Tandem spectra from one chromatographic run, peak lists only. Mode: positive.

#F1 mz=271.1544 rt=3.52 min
>33% at m/z 269.1375.
8-33% at m/z 96.0510; 113.0970; 139.0724; 141.0900; 154.0584; 155.0675; 205.1960; 230.1274; 235.0661; 247.0519; 269.1833.
<8% at m/z 111.0433; 123.0741; 124.0522; 125.0551; 131.1081; 137.0556; 138.0603; 138.1007; 147.0389; 153.0458; 155.0987; 167.1038; 172.9586; 176.9654; 177.0581; 180.0714; 183.0602; 193.0891; 199.0925; 206.1837; 229.1291; 233.1323; 252.1016; 267.1309.

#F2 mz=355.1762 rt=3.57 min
>33% at m/z 355.1719.
8-33% at m/z 353.1627.
<8% at m/z 133.1029; 149.1169; 152.0354; 163.1117; 169.1167; 172.1141; 190.9489; 192.0534; 207.0677; 220.9397; 221.1113; 223.1284; 225.1576; 235.0996; 237.1191; 241.1067; 248.1292; 249.1241; 251.1269; 268.0262; 277.1512; 280.1535; 281.0615; 295.7672; 297.1070; 303.1272; 310.1737; 315.0270; 317.0119; 320.0740; 321.2394; 336.1484; 352.2319; 353.1934.

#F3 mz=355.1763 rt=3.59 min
>33% at m/z 355.1733.
8-33% at m/z 353.1526; 353.1913.
<8% at m/z 123.1161; 129.0628; 133.0639; 139.0673; 141.0530; 173.0843; 175.0353; 185.0166; 185.0816; 192.1014; 197.0923; 199.0587; 207.1194; 212.2170; 223.1017; 227.0851; 235.0234; 237.1077; 241.0450; 241.1064; 242.1061; 251.1224; 253.1456; 257.1051; 267.2611; 275.0876; 297.1312; 309.0923; 316.1621; 316.3037; 320.2451; 321.0790; 321.1076.

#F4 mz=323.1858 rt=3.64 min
>33% at m/z 323.1827.
8-33% at m/z 155.0690; 209.1145; 253.1107; 265.1891; 321.1280; 321.1671.
<8% at m/z 123.0387; 129.0515; 149.1291; 153.0517; 165.0876; 172.9586; 179.0633; 179.1538; 180.9860; 186.0630; 195.0994; 199.0109; 210.0108; 221.1282; 221.1616; 223.1254; 231.0946; 233.1445; 237.1456; 239.0880; 243.1135; 246.9362; 256.0864; 260.1281; 271.0913; 272.0457; 288.9880; 301.1794; 308.1656.

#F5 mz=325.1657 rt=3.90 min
>33% at m/z 325.1626.
8-33% at m/z 245.0784.
<8% at m/z 109.1007; 113.0991; 115.0463; 135.0521; 169.1141; 179.1006; 192.9481; 219.1387; 225.1068; 227.8805; 234.9043; 237.0169; 244.9697; 245.1909; 246.0813; 247.1739; 249.1084; 249.2655; 250.1965; 253.1297; 256.0673; 264.9396; 265.1178; 269.9292; 276.9127; 277.0603; 282.9868; 285.2816; 285.8769; 295.1548; 303.0198; 323.1483; 323.1821; 323.2098.

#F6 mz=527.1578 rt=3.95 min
>33% at m/z 527.1525.
8-33% at m/z 435.2462.
<8% at m/z 149.0150; 163.0356; 201.0745; 207.0621; 208.0744; 235.0998; 247.2148; 253.1489; 269.1909; 272.0952; 282.1673; 295.1516; 312.7318; 323.2584; 341.1225; 366.1659; 402.2464; 408.0754; 409.1738; 525.2955.

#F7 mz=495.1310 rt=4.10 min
>33% at m/z 495.1249.
<8% at m/z 99.0804; 129.0605; 139.0790; 211.0418; 220.9337; 223.0947; 226.9488; 227.1450; 231.1793; 249.1586; 252.1553; 264.1141; 265.8867; 270.1450; 288.9183; 295.7877; 331.9940; 335.1638; 339.0374; 352.1273; 382.0646; 394.8515; 395.8963; 401.8868; 402.1262; 420.8498; 427.1700; 428.2155; 448.9930; 453.1482; 467.2634; 492.1525; 492.2276; 493.1413; 493.2607.

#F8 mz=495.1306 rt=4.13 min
>33% at m/z 495.1266.
<8% at m/z 133.0983; 152.0796; 155.0714; 195.0605; 209.0802; 215.0712; 255.1158; 266.1688; 267.9349; 273.1827; 288.9129; 307.1845; 318.1220; 331.9904; 332.6580; 351.1606; 367.9463; 374.1840; 380.2064; 387.1732; 395.8884; 405.8506; 409.1572; 419.2350; 423.5045; 443.2212; 450.4660; 453.3940; 485.2491; 490.9082; 492.0510; 492.2601; 493.1598; 493.2088; 493.2598.

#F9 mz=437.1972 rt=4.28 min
>33% at m/z 437.1946.
8-33% at m/z 135.0527; 168.0754; 182.0508; 229.0902; 263.1191; 281.1286; 283.0613; 323.1418; 357.1652; 357.2018; 368.8291; 435.0784; 435.2415.
<8% at m/z 101.0616; 157.0558; 169.0858; 187.1344; 193.0838; 218.9092; 240.9772; 241.0078; 253.0698; 267.1636; 282.9067; 307.8725; 322.2608; 326.1635; 350.8851; 362.1097; 380.0638; 396.2375; 405.2379; 419.2193; 435.1425; 435.2837.

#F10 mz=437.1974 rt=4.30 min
>33% at m/z 437.1943.
8-33% at m/z 435.2552.
<8% at m/z 99.0805; 109.0302; 117.9940; 134.9857; 136.1211; 147.1115; 154.0645; 197.0226; 222.1249; 222.9057; 237.9281; 241.1008; 243.0579; 274.1326; 291.1986; 295.0992; 297.0388; 297.0949; 300.9863; 311.0798; 316.2119; 319.8607; 323.1547; 336.1042; 337.1348; 338.2467; 339.1038; 339.1514; 355.1924; 356.9433; 359.1842; 393.1020; 434.2595; 435.1921.

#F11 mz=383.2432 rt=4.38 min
>33% at m/z 383.2390.
<8% at m/z 49.0759; 124.0322; 128.1038; 137.1006; 140.0597; 165.0905; 167.0629; 183.0629; 202.0495; 205.1279; 208.0544; 211.2185; 218.2061; 229.0843; 237.1168; 237.1644; 238.0725; 239.1301; 240.0883; 251.0034; 251.1282; 252.1241; 253.1419; 254.0080; 265.1491; 269.1356; 281.0620; 301.8849; 302.0059; 302.1720; 307.0560; 314.9109; 323.1297; 343.1254; 381.2264.

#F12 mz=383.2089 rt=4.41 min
>33% at m/z 383.2052.
<8% at m/z 107.9789; 115.0549; 138.0635; 144.9970; 168.9936; 182.0480; 230.8769; 233.1111; 247.1365; 251.0504; 251.1274; 265.1438; 266.1559; 267.2936; 270.1419; 271.1471; 277.9504; 292.0276; 295.1925; 299.9925; 303.1134; 316.1479; 323.0650; 327.2101; 332.9523; 337.8549; 340.8614; 341.0635; 344.0473; 354.3044; 357.0784; 363.6526; 381.1529; 381.1872; 381.2249.

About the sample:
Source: Cyanobacteria
Instrument: maXis
Preparation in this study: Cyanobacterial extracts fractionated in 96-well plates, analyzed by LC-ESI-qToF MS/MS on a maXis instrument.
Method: LC-ESI-qToF MS/MS, maXis
Dataset: Cyanobacteria
